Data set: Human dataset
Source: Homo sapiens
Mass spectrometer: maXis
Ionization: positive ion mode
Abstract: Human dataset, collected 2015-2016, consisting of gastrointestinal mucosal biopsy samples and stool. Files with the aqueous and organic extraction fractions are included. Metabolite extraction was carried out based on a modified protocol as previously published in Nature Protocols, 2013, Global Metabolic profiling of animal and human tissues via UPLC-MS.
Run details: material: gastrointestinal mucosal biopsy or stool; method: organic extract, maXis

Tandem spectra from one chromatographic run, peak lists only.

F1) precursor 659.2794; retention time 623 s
**Major, above 25% of base peak** 659.279
**Minor, below 25%** 166.055; 181.043; 184.064; 185.088; 202.950; 204.073; 242.936; 265.249; 308.013; 313.183; 362.893; 448.219; 490.677; 600.043; 607.570; 608.379; 657.477

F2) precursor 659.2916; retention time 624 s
**Major, above 25% of base peak** 659.292
**Minor, below 25%** 133.060; 136.032; 144.055; 165.984; 168.052; 184.062; 197.031; 199.163; 224.965; 247.200; 250.244; 279.158; 282.275; 309.275; 469.054; 608.212; 639.323

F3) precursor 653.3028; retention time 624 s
**Major, above 25% of base peak** 653.307
**Minor, below 25%** 159.077; 184.065; 219.167; 252.251; 255.066; 274.041; 279.112; 311.131; 318.214; 343.295; 367.187; 394.207; 447.140; 581.221; 597.250; 598.259; 600.044

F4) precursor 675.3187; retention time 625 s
**Major, above 25% of base peak** 675.319
**Minor, below 25%** 144.074; 184.073; 199.147; 221.090; 258.116; 279.265; 282.129; 314.279; 333.008; 351.280; 365.261; 478.318; 529.428; 587.229; 619.265; 643.286; 644.295

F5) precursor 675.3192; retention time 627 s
**Major, above 25% of base peak** 184.073; 675.318
**Minor, below 25%** 70.972; 111.118; 147.120; 185.073; 265.092; 275.204; 278.094; 307.148; 339.170; 367.198; 370.205; 397.046; 405.066; 485.151; 601.521; 620.252

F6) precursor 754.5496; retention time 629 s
**Major, above 25% of base peak** 184.067
**Minor, below 25%** 119.081; 125.087; 146.975; 185.070; 186.072; 203.173; 294.306; 361.263; 362.268; 363.277; 389.301; 392.282; 393.281; 603.517; 613.537; 614.535; 698.465

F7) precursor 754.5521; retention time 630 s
**Major, above 25% of base peak** 184.068
**Minor, below 25%** 107.082; 109.095; 121.094; 133.101; 146.978; 269.216; 294.306; 295.306; 339.278; 361.263; 362.264; 363.278; 364.289; 389.293; 392.280; 573.464; 613.544

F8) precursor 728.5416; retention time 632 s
**Major, above 25% of base peak** 184.069; 337.265; 338.267; 339.280
**Minor, below 25%** 95.082; 109.097; 137.135; 149.128; 185.071; 263.228; 294.334; 306.265; 307.293; 313.256; 390.269; 393.280; 589.545; 590.545

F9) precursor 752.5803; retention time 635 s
**Major, above 25% of base peak** 184.079; 361.283
**Minor, below 25%** 125.005; 133.105; 135.120; 146.983; 185.081; 186.082; 294.323; 307.312; 337.283; 362.287; 363.299; 364.304; 392.304; 611.557; 613.572; 749.615

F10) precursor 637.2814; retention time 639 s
**Major, above 25% of base peak** 449.132; 637.280
**Minor, below 25%** 88.094; 147.109; 170.108; 184.066; 227.078; 271.196; 286.109; 287.179; 292.087; 295.097; 371.285; 411.889; 450.134; 525.157; 573.544; 581.215

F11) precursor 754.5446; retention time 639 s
**Major, above 25% of base peak** 184.066
**Minor, below 25%** 119.083; 146.977; 203.173; 330.263; 339.279; 361.261; 362.264; 363.275; 364.281; 389.293; 392.278; 393.279; 551.479; 573.459; 613.536; 614.531; 697.445

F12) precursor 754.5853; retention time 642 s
**Major, above 25% of base peak** 184.076; 361.280
**Minor, below 25%** 133.102; 135.118; 146.982; 155.015; 163.153; 203.179; 294.319; 307.303; 308.308; 362.280; 363.296; 364.266; 364.299; 392.298; 613.567; 614.572

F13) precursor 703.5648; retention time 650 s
**Major, above 25% of base peak** 184.071
**Minor, below 25%** 124.998; 126.107; 185.071; 186.078; 282.276; 292.295; 313.270; 314.267; 335.242; 339.284; 340.286; 563.529; 564.533; 577.152; 631.224; 687.280; 689.299

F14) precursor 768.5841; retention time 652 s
**Major, above 25% of base peak** 146.982; 184.073; 768.589
**Minor, below 25%** 341.309; 361.276; 363.292; 563.538; 564.544; 565.556; 585.513; 627.533; 628.540; 629.549; 707.500; 709.515; 710.508; 711.530; 766.577

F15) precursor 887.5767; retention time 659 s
**Major, above 25% of base peak** 184.074; 283.023; 627.550
**Minor, below 25%** 156.017; 184.123; 267.266; 271.275; 341.315; 473.161; 474.196; 507.389; 605.553; 606.570; 607.569; 629.556; 630.556; 830.602; 887.581

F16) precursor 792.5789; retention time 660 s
**Major, above 25% of base peak** 184.076; 605.560
**Minor, below 25%** 146.984; 185.079; 186.080; 265.258; 267.272; 341.311; 352.287; 606.564; 607.566

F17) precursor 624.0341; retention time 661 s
**Major, above 25% of base peak** 622.028
**Minor, below 25%** 331.950; 415.972; 455.985; 475.991; 477.990; 540.005; 558.015; 624.032

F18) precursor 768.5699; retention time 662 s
**Major, above 25% of base peak** 146.978; 184.068; 563.525; 709.497; 710.499; 768.570
**Minor, below 25%** 164.005; 341.292; 564.534; 585.510; 586.513; 627.519; 628.520; 629.535; 630.533; 707.484; 711.505; 766.547

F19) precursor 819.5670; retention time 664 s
**Major, above 25% of base peak** 184.067
**Minor, below 25%** 185.070; 186.070; 633.560; 634.566

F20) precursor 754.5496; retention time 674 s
**Major, above 25% of base peak** 184.067; 363.278
**Minor, below 25%** 93.067; 121.096; 146.976; 149.129; 163.142; 185.069; 294.309; 307.288; 332.280; 361.260; 364.284; 392.279; 393.284; 613.536; 614.537; 697.453

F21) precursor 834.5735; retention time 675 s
**Major, above 25% of base peak** 146.977; 184.067; 651.511; 652.515; 775.501; 776.504; 834.573
**Minor, below 25%** 385.257; 469.251; 491.240; 550.311; 575.498; 629.531; 630.537; 649.500; 650.504; 653.515; 777.506

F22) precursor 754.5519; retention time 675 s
**Major, above 25% of base peak** 184.067; 363.278
**Minor, below 25%** 107.081; 109.099; 124.995; 146.977; 161.129; 185.067; 294.306; 295.309; 307.289; 361.262; 362.264; 364.282; 365.286; 392.277; 393.285; 613.533

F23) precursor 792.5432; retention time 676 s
**Major, above 25% of base peak** 184.067; 605.531; 606.536
**Minor, below 25%** 109.096; 111.111; 124.995; 146.975; 185.070; 186.072; 187.076; 265.244; 266.247; 267.259; 339.277; 341.292; 352.274; 353.276; 607.538

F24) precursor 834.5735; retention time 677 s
**Major, above 25% of base peak** 146.976; 184.067; 651.512; 775.501; 776.503; 834.571
**Minor, below 25%** 95.080; 121.099; 135.111; 491.236; 606.540; 629.530; 630.532; 649.500; 652.519; 653.519; 777.508; 832.562

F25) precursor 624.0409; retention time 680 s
**Major, above 25% of base peak** 622.036
**Minor, below 25%** 393.974; 455.992; 475.999; 477.993; 540.013; 541.014; 558.024; 624.040

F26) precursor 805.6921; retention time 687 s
**Major, above 25% of base peak** 146.984; 184.076; 625.527
**Minor, below 25%** 125.003; 185.079; 385.282; 603.543; 604.548; 621.499; 621.552; 622.558; 626.530; 749.521; 750.531

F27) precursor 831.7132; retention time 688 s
**Major, above 25% of base peak** 184.077; 651.546
**Minor, below 25%** 146.984; 185.078; 186.082; 605.566; 629.562; 649.528; 652.553; 773.531; 775.546; 776.550; 829.728

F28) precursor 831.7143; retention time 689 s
**Major, above 25% of base peak** 184.077
**Minor, below 25%** 125.002; 138.058; 146.984; 185.079; 629.563; 650.604; 651.548; 652.555; 775.545

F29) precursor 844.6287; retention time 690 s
**Major, above 25% of base peak** 184.077; 659.613
**Minor, below 25%** 125.001; 146.984; 185.077; 265.264; 339.294; 352.295; 395.360; 606.564; 634.406; 655.565; 656.590; 657.585; 660.614; 661.628; 662.629; 785.562

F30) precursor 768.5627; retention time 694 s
**Major, above 25% of base peak** 146.977; 184.067; 563.522; 709.493; 710.495; 768.564
**Minor, below 25%** 97.099; 164.005; 185.074; 341.286; 564.523; 585.502; 586.509; 627.521; 628.513; 629.528; 631.542; 711.498

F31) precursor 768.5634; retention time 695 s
**Major, above 25% of base peak** 146.976; 184.067; 709.492; 768.565
**Minor, below 25%** 97.099; 111.113; 120.964; 164.002; 563.524; 564.524; 565.530; 585.503; 627.520; 628.521; 629.528; 631.545; 710.494; 711.501

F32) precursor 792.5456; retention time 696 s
**Major, above 25% of base peak** 184.067; 605.533; 606.536
**Minor, below 25%** 109.097; 185.069; 265.244; 267.258; 339.279; 341.296; 352.273; 607.536; 735.505

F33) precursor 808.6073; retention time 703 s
**Major, above 25% of base peak** 184.078
**Minor, below 25%** 146.985; 185.081; 625.533; 626.538; 749.530; 808.605

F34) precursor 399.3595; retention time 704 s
**Major, above 25% of base peak** 117.963; 184.077; 264.277
**Minor, below 25%** 72.077; 98.967; 152.978; 161.977; 175.015; 185.020; 189.133; 199.010; 208.248; 209.093; 250.261; 251.138; 265.277; 267.956; 268.294

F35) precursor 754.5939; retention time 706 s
**Major, above 25% of base peak** 184.078
**Minor, below 25%** 91.055; 95.088; 125.003; 133.105; 146.987; 157.108; 185.079; 203.182; 204.182; 294.325; 307.302; 361.282; 362.285; 363.300; 389.318; 392.306; 613.539

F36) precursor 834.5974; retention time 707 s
**Major, above 25% of base peak** 184.073
**Minor, below 25%** 124.997; 146.981; 185.076; 651.532; 652.539; 775.518; 776.526; 834.596

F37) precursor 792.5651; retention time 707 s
**Major, above 25% of base peak** 184.073; 605.551; 606.553
**Minor, below 25%** 109.102; 121.100; 146.981; 155.009; 185.076; 265.252; 266.255; 267.268; 339.289; 341.305; 352.284; 604.537; 607.558; 608.564; 735.528

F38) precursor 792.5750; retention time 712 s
**Major, above 25% of base peak** 184.075; 605.556; 606.560
**Minor, below 25%** 109.100; 135.115; 146.982; 151.147; 185.078; 186.078; 265.255; 267.271; 339.291; 341.305; 352.287; 607.563; 735.540

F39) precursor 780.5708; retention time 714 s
**Major, above 25% of base peak** 146.978; 184.069; 389.297
**Minor, below 25%** 185.071; 307.294; 363.283; 390.299; 392.287; 577.508; 579.524; 597.476; 599.482; 600.490; 601.507; 639.555; 721.459; 723.476; 725.494

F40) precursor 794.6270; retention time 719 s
**Major, above 25% of base peak** 184.078; 606.571
**Minor, below 25%** 125.001; 146.986; 185.081; 247.252; 339.300; 340.300; 341.312; 590.577; 605.565; 607.574; 608.574; 611.553; 735.551; 736.555; 737.557; 794.629

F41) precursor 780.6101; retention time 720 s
**Major, above 25% of base peak** 146.986; 184.078; 389.315
**Minor, below 25%** 125.002; 267.276; 307.307; 390.319; 392.307; 577.531; 579.549; 597.503; 599.518; 601.536; 639.593; 722.495; 723.510; 724.520; 725.528

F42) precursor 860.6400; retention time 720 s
**Major, above 25% of base peak** 184.078; 603.552; 677.567; 860.643
**Minor, below 25%** 146.986; 147.992; 185.085; 186.090; 204.091; 283.025; 604.551; 605.564; 655.580; 674.640; 678.569; 679.569; 801.566; 802.572

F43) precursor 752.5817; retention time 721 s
**Major, above 25% of base peak** 184.078; 361.282; 363.300
**Minor, below 25%** 146.985; 161.139; 185.084; 186.083; 269.233; 307.308; 330.286; 362.287; 364.302; 387.299; 389.312; 392.304; 611.551; 613.568; 749.640

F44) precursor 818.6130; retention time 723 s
**Major, above 25% of base peak** 184.078
**Minor, below 25%** 185.080; 605.568; 630.567; 631.576; 632.583; 633.594; 634.595; 639.550

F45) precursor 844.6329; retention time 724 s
**Major, above 25% of base peak** 184.078
**Minor, below 25%** 125.001; 146.981; 173.027; 185.082; 246.097; 264.271; 265.255; 341.316; 352.294; 606.583; 655.591; 659.613; 660.619; 661.633; 662.626; 785.562; 844.641

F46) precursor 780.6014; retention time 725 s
**Major, above 25% of base peak** 146.984; 184.076; 389.311
**Minor, below 25%** 185.079; 294.318; 361.280; 390.314; 392.296; 577.531; 578.529; 579.540; 597.489; 599.507; 601.524; 639.586; 721.484; 723.509; 725.519

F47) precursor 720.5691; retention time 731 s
**Major, above 25% of base peak** 184.067
**Minor, below 25%** 107.084; 153.126; 185.070; 239.229; 265.253; 308.281; 313.264; 341.292; 362.925; 577.505; 578.505; 579.519; 718.558; 720.563

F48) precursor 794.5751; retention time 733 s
**Major, above 25% of base peak** 184.066; 606.532
**Minor, below 25%** 95.078; 124.994; 146.976; 185.070; 186.071; 187.073; 589.534; 605.527; 607.536; 735.510; 790.592; 791.598; 794.575

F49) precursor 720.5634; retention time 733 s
**Major, above 25% of base peak** 184.067
**Minor, below 25%** 95.080; 104.104; 124.996; 185.068; 186.073; 193.183; 229.141; 239.223; 265.243; 282.274; 339.279; 361.255; 388.198; 577.498; 578.509; 579.505; 590.518

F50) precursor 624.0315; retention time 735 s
**Major, above 25% of base peak** 622.028
**Minor, below 25%** 351.959; 393.969; 455.986; 475.991; 477.988; 540.004; 541.004; 558.014

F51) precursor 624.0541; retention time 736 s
**Major, above 25% of base peak** 622.047
**Minor, below 25%** 351.968; 393.983; 415.983; 476.004; 478.001; 540.022; 558.032; 624.051

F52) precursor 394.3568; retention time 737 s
**Major, above 25% of base peak** 394.359
**Minor, below 25%** 95.131; 121.083; 134.100; 135.103; 153.006; 153.022; 184.078; 199.835; 243.141; 285.304; 295.299; 308.248; 313.185; 318.981; 322.264; 323.270; 392.365

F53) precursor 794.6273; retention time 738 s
**Major, above 25% of base peak** 184.078; 185.082; 606.570
**Minor, below 25%** 125.004; 146.985; 186.081; 187.085; 267.272; 341.310; 342.318; 352.296; 605.569; 607.575; 608.576; 735.553; 790.641; 791.650; 792.646

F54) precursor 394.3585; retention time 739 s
**Major, above 25% of base peak** 394.358
**Minor, below 25%** 106.068; 133.092; 134.099; 135.102; 150.034; 322.265; 323.269; 324.274

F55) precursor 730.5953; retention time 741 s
**Major, above 25% of base peak** 184.078; 339.302
**Minor, below 25%** 88.982; 125.132; 135.120; 265.259; 293.291; 295.325; 307.307; 310.312; 337.283; 340.304; 367.327; 368.345; 392.303; 589.568; 591.545; 632.570

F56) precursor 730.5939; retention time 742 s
**Major, above 25% of base peak** 184.078; 339.299
**Minor, below 25%** 121.105; 133.100; 137.981; 247.244; 275.278; 307.308; 313.278; 323.300; 337.285; 340.302; 341.309; 367.340; 371.191; 589.567; 590.568; 591.541

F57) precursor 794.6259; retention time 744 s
**Major, above 25% of base peak** 184.078; 185.081; 606.572
**Minor, below 25%** 125.004; 135.119; 146.985; 186.082; 267.274; 268.281; 341.312; 342.312; 352.292; 605.566; 607.574; 608.591; 735.557; 790.642; 791.644

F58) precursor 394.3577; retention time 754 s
**Major, above 25% of base peak** 184.078; 394.356
**Minor, below 25%** 134.100; 141.002; 149.028; 150.028; 150.144; 153.002; 159.043; 163.161; 185.081; 211.207; 214.121; 264.275; 265.045; 315.165; 322.259; 339.227

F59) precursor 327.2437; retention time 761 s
**Major, above 25% of base peak** 327.243
**Minor, below 25%** 105.079; 115.964; 149.139; 162.061; 165.119; 167.012; 173.072; 177.113; 184.079; 186.224; 204.144; 215.027; 240.280; 243.896; 251.914; 284.061; 325.223

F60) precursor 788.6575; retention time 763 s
**Major, above 25% of base peak** 184.082
**Minor, below 25%** 185.086; 186.088; 265.266; 352.300; 605.582; 606.588; 788.655

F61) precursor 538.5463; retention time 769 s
**Major, above 25% of base peak** 264.281; 265.284
**Minor, below 25%** 211.215; 252.278; 253.280; 256.271; 282.293; 502.515; 521.546; 535.350; 536.350

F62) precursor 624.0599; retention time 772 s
**Major, above 25% of base peak** 622.054
**Minor, below 25%** 393.984; 413.991; 415.990; 476.010; 478.005; 540.026; 558.038; 624.059

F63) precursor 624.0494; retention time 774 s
**Major, above 25% of base peak** 622.046
**Minor, below 25%** 393.981; 415.984; 455.998; 476.006; 478.005; 540.017; 558.029; 624.053

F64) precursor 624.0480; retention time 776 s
**Major, above 25% of base peak** 622.041
**Minor, below 25%** 393.976; 413.985; 455.992; 476.000; 477.999; 540.016; 558.029; 624.041

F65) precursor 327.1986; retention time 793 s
**Major, above 25% of base peak** 215.867; 325.184; 327.199
**Minor, below 25%** 123.070; 125.059; 137.080; 141.087; 165.102; 175.089; 176.085; 181.103; 189.107; 191.072; 213.883; 223.206; 242.103; 283.079; 288.131

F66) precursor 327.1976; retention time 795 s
**Major, above 25% of base peak** 327.199
**Minor, below 25%** 102.079; 112.056; 124.072; 125.057; 147.065; 160.086; 161.018; 165.101; 180.170; 186.205; 187.098; 208.102; 230.844; 265.229; 266.065; 325.177; 325.220

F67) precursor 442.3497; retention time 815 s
**Major, above 25% of base peak** 442.351
**Minor, below 25%** 128.868; 145.084; 149.120; 158.940; 163.030; 167.093; 184.048; 231.118; 241.025; 257.906; 315.133; 327.182; 327.226; 328.180; 331.121; 373.189; 423.188

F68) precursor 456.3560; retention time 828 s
**Major, above 25% of base peak** 456.356
**Minor, below 25%** 148.906; 148.957; 158.946; 159.945; 175.123; 191.080; 205.085; 210.907; 217.059; 221.051; 234.044; 253.050; 318.094; 340.292; 343.171; 417.149; 437.271

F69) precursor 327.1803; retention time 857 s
**Major, above 25% of base peak** 325.167; 327.179
**Minor, below 25%** 115.943; 149.108; 158.942; 181.069; 186.196; 193.078; 194.836; 197.062; 215.859; 233.866; 238.844; 246.838; 256.222; 269.107; 285.130; 322.309

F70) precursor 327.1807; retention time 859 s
**Major, above 25% of base peak** 327.182
**Minor, below 25%** 115.947; 128.943; 174.833; 185.065; 186.193; 190.993; 194.833; 195.836; 215.855; 218.859; 219.100; 220.853; 230.835; 233.869; 262.864; 288.115; 325.159

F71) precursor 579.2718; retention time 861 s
**Major, above 25% of base peak** 579.268
**Minor, below 25%** 126.956; 146.890; 170.070; 299.146; 315.140; 317.169; 327.177; 346.712; 374.192; 427.077; 436.120; 470.149; 493.162; 528.961; 538.222; 570.872; 573.249

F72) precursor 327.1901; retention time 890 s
**Major, above 25% of base peak** 327.189
**Minor, below 25%** 115.949; 123.865; 154.063; 156.956; 158.947; 188.103; 202.848; 210.894; 222.835; 230.844; 231.832; 238.848; 243.853; 261.870; 263.871; 281.115; 325.167

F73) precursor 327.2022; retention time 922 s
**Major, above 25% of base peak** 325.190; 327.203
**Minor, below 25%** 116.961; 119.126; 127.964; 130.945; 158.951; 187.209; 188.934; 199.880; 215.868; 220.116; 233.852; 233.883; 244.863; 245.870; 251.883; 261.882

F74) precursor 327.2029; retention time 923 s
**Major, above 25% of base peak** 327.202
**Minor, below 25%** 112.037; 115.953; 116.958; 142.967; 188.209; 215.868; 216.882; 220.850; 230.853; 232.841; 233.881; 237.171; 243.863; 261.872; 295.302; 313.049; 325.194
